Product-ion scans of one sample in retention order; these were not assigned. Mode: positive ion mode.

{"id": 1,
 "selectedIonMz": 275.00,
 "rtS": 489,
 "mass": [115.0513,130.0636,159.0904,183.0929,185.9585,229.1013,273.0673],
 "I": [1045,9999,3685,3952,2657,2948,4828]}

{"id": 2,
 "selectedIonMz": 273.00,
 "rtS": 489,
 "mass": [69.0712,95.0893,123.0782,127.0798,171.9935,255.1511],
 "I": [1577,4626,9999,3208,1244,6062]}

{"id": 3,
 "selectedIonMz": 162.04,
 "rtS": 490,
 "mass": [70.0652,73.0269,89.0426,99.9714,116.0469,116.0573,116.0737,144.0725],
 "I": [1300,9999,586,828,335,669,4084,746]}

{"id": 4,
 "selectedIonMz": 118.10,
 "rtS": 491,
 "mass": [55.9332,56.0549,58.0651,59.0731,59.9297,71.9290,72.9370,76.9310,89.9393],
 "I": [2413,476,9999,3503,493,4033,9320,726,3452]}

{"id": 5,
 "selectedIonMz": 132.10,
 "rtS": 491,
 "mass": [55.9337,62.9296,71.9288,72.9281,72.9356,73.9389,86.0964,89.9402,90.9030,90.9394,113.9545,113.9603],
 "I": [1876,1286,3503,554,4045,1971,401,2666,9999,1444,1039,1154]}

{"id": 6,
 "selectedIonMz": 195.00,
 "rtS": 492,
 "mass": [77.0396,79.0541,135.1178,163.0763,167.1044,177.0871],
 "I": [1249,1899,828,9999,920,1894]}

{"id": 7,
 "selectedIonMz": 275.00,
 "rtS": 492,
 "mass": [55.9313,130.0653,142.0591,159.0947,188.0682,229.0903,233.8288],
 "I": [1237,9999,8871,2085,2267,2502,3793]}

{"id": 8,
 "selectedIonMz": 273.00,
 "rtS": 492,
 "mass": [55.0580,69.0710,105.0709,151.0734,198.9981,209.1043,214.0060,219.1452,237.1451,255.1592],
 "I": [5072,5679,7007,2801,3214,6588,9999,3373,3509,7280]}

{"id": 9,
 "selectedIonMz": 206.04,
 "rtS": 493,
 "mass": [55.9329],
 "I": [9999]}

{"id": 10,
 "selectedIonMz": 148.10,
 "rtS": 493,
 "mass": [148.1195],
 "I": [9999]}

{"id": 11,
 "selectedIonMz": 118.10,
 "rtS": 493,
 "mass": [55.9342,58.0653,59.0749,71.9285,72.9375,76.9334,89.9405],
 "I": [2457,9999,3159,3286,9174,1246,2475]}

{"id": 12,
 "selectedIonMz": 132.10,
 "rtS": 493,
 "mass": [55.9373,56.9344,62.9269,71.9281,72.9296,72.9378,73.9383,86.0971,89.9389,90.9033,90.9399,113.9550],
 "I": [727,326,1200,1587,554,2881,2138,602,1640,9999,2062,923]}

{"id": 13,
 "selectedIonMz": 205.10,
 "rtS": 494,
 "mass": [56.9637,65.0360,105.0731,109.0696,118.0614,121.0327,146.0652,188.0730],
 "I": [917,980,4982,5078,5283,5346,1468,9999]}

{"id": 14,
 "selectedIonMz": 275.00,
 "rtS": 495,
 "mass": [130.0646,146.0643,159.0975,211.0842],
 "I": [9999,4414,3455,5309]}

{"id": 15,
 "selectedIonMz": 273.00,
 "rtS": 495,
 "mass": [72.9359,84.0447,121.1003,129.0894,155.9881,169.0838,211.0441,211.0543,214.0042,228.1600,255.0512],
 "I": [1337,2870,1722,5332,1955,4069,2274,4547,6868,9455,9999]}

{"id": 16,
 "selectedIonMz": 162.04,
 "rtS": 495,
 "mass": [55.9352,62.9830,70.0628,70.0695,71.9285,72.9372,73.0287,77.0367,89.9408,116.0701,144.0639],
 "I": [1279,582,1636,409,622,1251,9999,643,1158,7289,1173]}

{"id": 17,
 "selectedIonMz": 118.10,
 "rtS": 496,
 "mass": [55.9335,58.0649,59.0724,71.9294,72.9366,89.9378,100.9528],
 "I": [1940,9999,2351,3532,8637,2286,308]}

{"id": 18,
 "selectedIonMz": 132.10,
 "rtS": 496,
 "mass": [55.9332,56.9303,62.9278,62.9825,71.9306,72.9360,73.9363,89.9398,90.9026,90.9395,103.9527,113.9548],
 "I": [2934,483,2312,1017,4658,4689,2381,1822,9999,2749,1632,1025]}

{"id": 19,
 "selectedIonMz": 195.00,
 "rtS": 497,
 "mass": [55.0194,55.9352,79.0530,81.0687,95.0502,119.0879,136.0486,152.0676,163.0681,163.0776],
 "I": [3874,1302,1547,1567,6787,5697,8119,6438,9999,9116]}

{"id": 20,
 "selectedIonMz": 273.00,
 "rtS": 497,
 "mass": [67.0533,107.0886,123.0757,143.0723,151.0788,155.0666,211.0498,213.8246,255.1752],
 "I": [1754,4433,8320,2562,1316,9999,5446,1566,3421]}

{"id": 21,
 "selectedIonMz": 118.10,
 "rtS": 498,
 "mass": [55.9343,56.9417,58.0653,59.0725,59.9310,71.9295,72.9366,89.9405],
 "I": [2125,439,8910,2649,1321,3437,9999,1800]}

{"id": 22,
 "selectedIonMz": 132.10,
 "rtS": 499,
 "mass": [55.9360,56.9349,62.9284,62.9851,71.9288,72.9289,72.9349,72.9397,73.9348,77.0395,89.9384,90.9019,90.9373,103.9536],
 "I": [1304,1972,2466,691,3376,496,2802,2641,3535,510,413,9999,831,1185]}

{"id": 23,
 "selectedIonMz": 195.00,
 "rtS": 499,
 "mass": [55.0198,55.9331,77.0424,79.0516,95.0465,103.0603,120.0562,121.0683,135.1169,136.0423,152.0656,163.0777,177.0913],
 "I": [2787,2107,6596,5011,5493,7629,8238,8269,8736,4383,6952,9593,9999]}

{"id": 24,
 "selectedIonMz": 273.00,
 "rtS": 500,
 "mass": [55.9339,81.0660,101.0590,123.0864,140.0749,140.9995,141.0858,151.0733,160.0718,167.0660,211.0427,227.0363,229.0934,237.1515,254.8694,255.1523],
 "I": [2362,2843,3175,2337,3738,2500,9999,3880,2663,4081,1529,4757,1593,1621,5041,3364]}

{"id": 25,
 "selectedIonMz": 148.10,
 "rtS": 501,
 "mass": [61.9277],
 "I": [9999]}

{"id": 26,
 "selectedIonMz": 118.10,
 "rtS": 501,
 "mass": [55.9341,56.9416,57.0581,58.0649,59.0732,59.9292,71.9295,72.0796,72.9362,76.9314,89.9380],
 "I": [2086,424,707,9753,1914,387,4119,848,9999,493,2693]}

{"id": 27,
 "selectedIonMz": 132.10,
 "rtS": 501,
 "mass": [55.9332,61.9249,62.9282,71.9287,72.9345,73.9376,89.9436,90.9029,90.9395],
 "I": [2347,1423,3740,2081,7568,2722,2695,9999,986]}

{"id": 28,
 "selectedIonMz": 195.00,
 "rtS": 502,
 "mass": [77.0368,95.0474,105.0671,163.0773],
 "I": [6187,7632,1605,9999]}

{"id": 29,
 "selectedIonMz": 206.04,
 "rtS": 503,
 "mass": [73.0296],
 "I": [9999]}

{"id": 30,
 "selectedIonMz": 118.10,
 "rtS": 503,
 "mass": [55.9346,56.9392,58.0648,59.0721,59.9289,71.9294,72.9362,76.9289,76.9355,89.9385],
 "I": [2641,568,9999,3347,1268,3115,7929,305,417,3349]}

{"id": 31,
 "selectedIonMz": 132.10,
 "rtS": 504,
 "mass": [55.9333,56.9367,62.9299,71.9298,72.9347,73.9345,89.9390,90.9025,90.9376,103.9596,113.9560,113.9606,132.0972],
 "I": [1439,1340,3757,2800,9999,2583,2668,9608,1411,2717,2529,948,1361]}

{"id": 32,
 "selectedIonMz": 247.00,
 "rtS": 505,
 "mass": [79.0533,121.0997,137.0975,147.1173,148.1283,157.0988,161.9924,165.1263,172.8571,175.1178,193.1167,211.1263,229.1068,229.1447],
 "I": [1258,2077,3316,8588,3446,4730,2402,2426,6825,1249,3934,5623,1428,9999]}

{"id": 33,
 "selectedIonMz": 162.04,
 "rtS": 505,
 "mass": [55.9341,70.0624,73.0287,89.9392,98.9647,116.0697,117.0699,134.0702,146.0949],
 "I": [438,327,9999,740,388,4917,422,2370,471]}

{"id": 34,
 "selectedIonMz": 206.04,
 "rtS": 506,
 "mass": [73.0281,89.9385,131.9792],
 "I": [2120,9999,1424]}

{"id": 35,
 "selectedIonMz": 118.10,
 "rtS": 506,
 "mass": [55.9348,58.0649,59.0727,71.9289,72.0878,72.9366,76.9326,89.9396],
 "I": [2780,9999,3034,4287,392,8593,810,2331]}

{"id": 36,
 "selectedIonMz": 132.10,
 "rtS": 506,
 "mass": [55.9343,56.9328,57.9313,62.9274,71.9271,72.9363,72.9424,73.9357,89.9399,90.9039,90.9379],
 "I": [1575,1121,754,1767,1891,5444,1058,4194,1644,9999,472]}

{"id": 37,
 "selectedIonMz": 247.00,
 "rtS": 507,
 "mass": [83.0903,123.1123,137.0938,201.0904,211.1365,229.0616,229.1215,229.1376],
 "I": [502,611,1934,781,4799,833,9999,8753]}

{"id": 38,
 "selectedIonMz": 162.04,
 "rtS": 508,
 "mass": [55.9328,70.0671,73.0274,116.0677,116.0773],
 "I": [1084,1820,9999,4631,1561]}

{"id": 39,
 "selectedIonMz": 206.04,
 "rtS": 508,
 "mass": [131.9851,150.0283,160.0934],
 "I": [9999,5331,5507]}

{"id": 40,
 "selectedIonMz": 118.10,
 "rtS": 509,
 "mass": [55.9345,56.9434,58.0647,59.0737,71.9296,72.9359,76.9306,89.9413,91.0549],
 "I": [3135,661,9364,5158,4428,9999,945,2274,386]}

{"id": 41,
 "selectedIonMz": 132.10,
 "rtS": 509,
 "mass": [55.9344,61.9281,62.9286,71.9283,72.9300,72.9382,73.9394,89.9374,90.9031,90.9367,90.9454],
 "I": [987,415,2229,2595,3921,5507,4697,1126,9999,1510,755]}

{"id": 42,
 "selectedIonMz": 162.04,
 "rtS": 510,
 "mass": [55.9336,70.0751,73.0278,77.0360,77.0471,79.0511,89.9399,113.9753,116.0716,132.0745,133.9156,134.0627,144.0658,146.0953],
 "I": [1030,987,9999,863,345,350,839,840,5659,452,455,2049,1299,951]}

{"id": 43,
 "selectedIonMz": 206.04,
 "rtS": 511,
 "mass": [55.9346,72.9359,73.0265,89.9418,130.9810,145.0649,146.8974],
 "I": [4656,7976,1775,2953,2375,9999,7550]}

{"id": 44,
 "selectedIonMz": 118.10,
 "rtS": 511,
 "mass": [55.9341,58.0647,59.0721,59.9301,71.9280,72.9372,89.9396],
 "I": [2409,9999,2405,391,2151,5590,1957]}

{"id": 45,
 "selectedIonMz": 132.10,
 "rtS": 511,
 "mass": [55.9351,56.9335,62.9297,71.9306,72.9373,73.9382,73.9489,86.0933,89.9383,90.9030,90.9411,103.9575,113.9572],
 "I": [1836,1059,2810,1666,8700,2776,905,976,2993,9999,3344,1073,2622]}

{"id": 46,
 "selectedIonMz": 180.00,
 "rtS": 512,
 "mass": [77.0352,79.0518,97.9384,120.9513,132.0790,133.0817,134.0627,134.0909,134.0983,138.9649,162.0553,162.0993],
 "I": [2585,582,1295,9716,2257,1133,1516,2274,6215,771,9999,5000]}

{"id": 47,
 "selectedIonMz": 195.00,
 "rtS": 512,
 "mass": [77.0354,79.0561,136.0541,163.0740,167.1066],
 "I": [2578,1740,4569,9999,1265]}

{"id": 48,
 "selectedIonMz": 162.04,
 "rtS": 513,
 "mass": [56.9638,70.0720,71.9257,73.0286,116.0689,144.0532],
 "I": [451,834,507,9999,4704,1675]}

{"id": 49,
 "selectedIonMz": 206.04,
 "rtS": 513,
 "mass": [55.9340,72.9360,89.9434,164.9098],
 "I": [9999,4895,3623,9809]}

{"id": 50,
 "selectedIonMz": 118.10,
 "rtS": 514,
 "mass": [55.9338,56.9423,58.0656,59.0733,71.9294,72.9375,89.9410],
 "I": [2846,326,9999,2575,3278,9272,2876]}

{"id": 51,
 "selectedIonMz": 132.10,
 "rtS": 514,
 "mass": [55.9353,56.9338,62.9298,71.9302,72.9348,73.9380,90.9044,90.9475,113.9585],
 "I": [3174,2134,7255,3999,9560,2676,9999,899,1006]}

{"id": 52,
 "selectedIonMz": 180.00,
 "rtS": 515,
 "mass": [60.9887,94.0577,120.9525,134.0945,138.9914],
 "I": [760,1887,6420,9999,3442]}

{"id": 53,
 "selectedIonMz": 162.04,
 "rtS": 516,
 "mass": [55.9349,56.9649,70.0660,72.0419,72.9339,73.0283,89.9407,98.9628,116.0747,134.0681],
 "I": [532,537,2444,604,1236,9999,450,709,4384,825]}

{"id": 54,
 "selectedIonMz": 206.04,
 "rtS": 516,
 "mass": [55.9383,147.0630],
 "I": [6166,9999]}

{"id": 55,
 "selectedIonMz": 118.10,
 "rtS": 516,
 "mass": [55.9342,56.9628,58.0649,59.0737,59.9311,71.9294,72.9369,89.9412],
 "I": [1745,471,9999,2519,491,2866,8920,2602]}

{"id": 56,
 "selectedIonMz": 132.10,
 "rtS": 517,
 "mass": [55.9345,56.9338,62.9306,71.9310,72.9375,73.9398,89.9367,89.9461,90.9031,113.9562],
 "I": [1968,447,1523,2212,6576,2700,449,899,9999,1265]}

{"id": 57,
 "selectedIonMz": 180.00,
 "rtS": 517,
 "mass": [95.0157,97.9662,120.9530,134.0950,139.0394],
 "I": [4431,4499,9999,5263,2680]}

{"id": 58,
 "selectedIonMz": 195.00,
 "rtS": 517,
 "mass": [69.0678,72.9360,91.0572,95.0491,121.0347,147.0433,163.0807,165.0696],
 "I": [2893,743,4982,4243,4308,2110,9999,2236]}

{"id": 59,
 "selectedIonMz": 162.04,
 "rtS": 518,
 "mass": [55.9343,57.9369,70.0621,72.9400,73.0276,116.0698,131.9893],
 "I": [1063,330,1843,1482,9999,5888,748]}

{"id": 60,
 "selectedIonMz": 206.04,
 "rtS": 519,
 "mass": [72.9402,188.0966],
 "I": [4150,9999]}

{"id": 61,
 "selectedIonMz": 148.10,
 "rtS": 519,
 "mass": [92.0575],
 "I": [9999]}

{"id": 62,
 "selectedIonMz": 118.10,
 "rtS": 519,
 "mass": [55.9342,58.0643,59.0743,59.9307,71.9286,72.9366,76.9336,89.9388],
 "I": [2693,9999,2206,557,2846,7319,473,2893]}

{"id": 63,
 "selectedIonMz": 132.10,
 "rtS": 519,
 "mass": [55.9332,62.9261,62.9830,71.9303,72.9345,73.9393,89.9387,90.9032,90.9405,103.9509],
 "I": [1187,1993,630,2724,5986,3786,1016,9999,2270,1618]}

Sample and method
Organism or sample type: Mus musculus
MS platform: ABI Sciex 5600 TripleTOF
Study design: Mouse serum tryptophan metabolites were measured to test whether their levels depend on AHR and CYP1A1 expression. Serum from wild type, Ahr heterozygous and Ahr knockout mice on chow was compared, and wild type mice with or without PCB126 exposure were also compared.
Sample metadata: genotype: Ahr heterozygous (Ahr+/-); material: serum; treatment: none (chow diet); chromatography: Reversed phase; ACQUITY UPLC BEH C18 (100 x 2.1mm,1.7um)
Project: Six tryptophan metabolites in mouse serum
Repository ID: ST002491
